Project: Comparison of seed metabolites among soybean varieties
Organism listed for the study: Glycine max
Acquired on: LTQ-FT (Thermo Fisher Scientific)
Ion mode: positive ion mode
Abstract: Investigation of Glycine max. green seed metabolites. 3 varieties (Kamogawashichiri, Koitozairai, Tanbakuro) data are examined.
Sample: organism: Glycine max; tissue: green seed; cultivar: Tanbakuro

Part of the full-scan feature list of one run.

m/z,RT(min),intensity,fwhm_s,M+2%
780.624,40.63,1.8e3,133,-
626.279,40.63,1.5e3,96,-
117.589,40.63,7.6e2,29,-
378.041,40.67,3.2e3,35,-
745.540,40.67,1.6e3,33,-
811.442,40.67,9.8e2,19,-
1123.710,40.71,2.1e3,50,-
1132.706,40.71,1.8e3,19,-
1101.643,40.71,1.6e3,47,-
1121.733,40.71,1.6e3,107,-
756.514,40.71,1.1e3,60,-
810.892,40.71,9.9e2,32,-
609.294,40.74,2.9e3,17,-
390.267,40.74,2.2e3,191,-
1123.593,40.74,1.5e3,17,-
379.033,40.74,1.1e3,13,-
745.560,40.74,7.1e2,30,-
517.338,40.78,4.4e3,12,-
1119.779,40.78,1.9e3,30,-
378.048,40.78,1.3e3,26,-
1124.560,40.78,9.1e2,39,-
376.012,40.78,9.0e2,32,-
520.369,40.81,3.6e3,27,-
499.326,40.81,2.6e3,15,-
541.281,40.81,2.1e3,25,-
710.484,40.81,1.9e3,34,-
380.038,40.84,1.9e3,91,-
1494.562,40.84,1.9e3,21,-
685.514,40.84,1.2e3,34,-
377.031,40.84,8.8e2,34,-
521.324,40.88,4.6e3,21,-
520.296,40.88,2.7e3,16,-
260.175,40.88,1.8e3,12,-
249.206,40.88,1.7e3,91,-
260.174,40.88,1.6e3,21,-
260.159,40.88,1.5e3,19,-
1119.635,40.88,1.3e3,29,-
1133.833,40.88,9.2e2,56,-
260.168,40.91,3.7e3,16,-
260.171,40.91,3.0e3,8,-
1039.671,40.91,3.0e3,12,-
1257.840,40.91,2.4e3,14,-
1120.696,40.91,1.6e3,34,-
1204.814,40.91,1.5e3,19,-
260.156,40.91,1.1e3,16,-
260.178,40.91,8.8e2,16,-
378.009,40.91,8.3e2,27,-
509.288,40.95,2.3e3,21,-
520.287,40.95,1.8e3,12,-
520.387,40.95,1.6e3,18,-
694.453,40.95,1.5e3,117,-
304.640,40.95,1.2e3,35,-
780.435,40.95,1.1e3,94,-
520.256,40.95,9.7e2,14,-
1125.715,40.95,9.0e2,17,-
521.372,40.98,2.3e3,23,-
260.160,40.98,1.6e3,10,-
520.280,40.98,9.4e2,21,-
376.019,41.01,2.1e3,23,-
520.379,41.01,1.8e3,23,-
832.571,41.01,1.2e3,14,-
685.467,41.01,1.1e3,12,-
609.320,41.01,9.7e2,16,-
520.247,41.01,8.9e2,15,-
236.184,41.05,2.3e3,32,-
266.232,41.05,1.6e3,22,-
740.529,41.05,1.5e3,40,-
782.520,41.05,8.6e2,27,-
745.486,41.08,2.0e3,225,-
1139.699,41.08,2.0e3,19,-
686.451,41.08,8.3e2,68,-
1119.693,41.12,3.5e3,65,-
738.483,41.12,3.0e3,17,-
650.439,41.12,2.3e3,33,-
377.041,41.12,2.3e3,28,-
781.541,41.12,1.3e3,17,-
709.481,41.16,3.5e3,292,-
579.366,41.16,1.5e3,13,-
1123.759,41.16,1.2e3,60,-
685.431,41.16,1.0e3,17,-
711.496,41.20,4.3e3,238,-
480.308,41.20,1.9e3,14,-
710.474,41.20,1.6e3,31,-
780.455,41.20,1.0e3,32,-
711.460,41.20,9.8e2,41,-
559.343,41.24,1.4e3,34,-
1102.578,41.24,1.2e3,35,-
650.448,41.24,1.1e3,29,-
746.528,41.24,9.0e2,30,-
781.586,41.28,2.0e3,119,-
781.608,41.28,1.7e3,102,-
376.054,41.28,9.0e2,22,-
709.445,41.28,8.7e2,43,-
833.497,41.28,8.3e2,15,-
236.184,41.32,3.1e3,47,-
763.532,41.32,2.2e3,46,-
308.001,41.32,1.3e3,38,-
1101.829,41.32,8.7e2,84,-
811.374,41.32,8.4e2,30,-
573.488,41.36,2.5e3,174,-
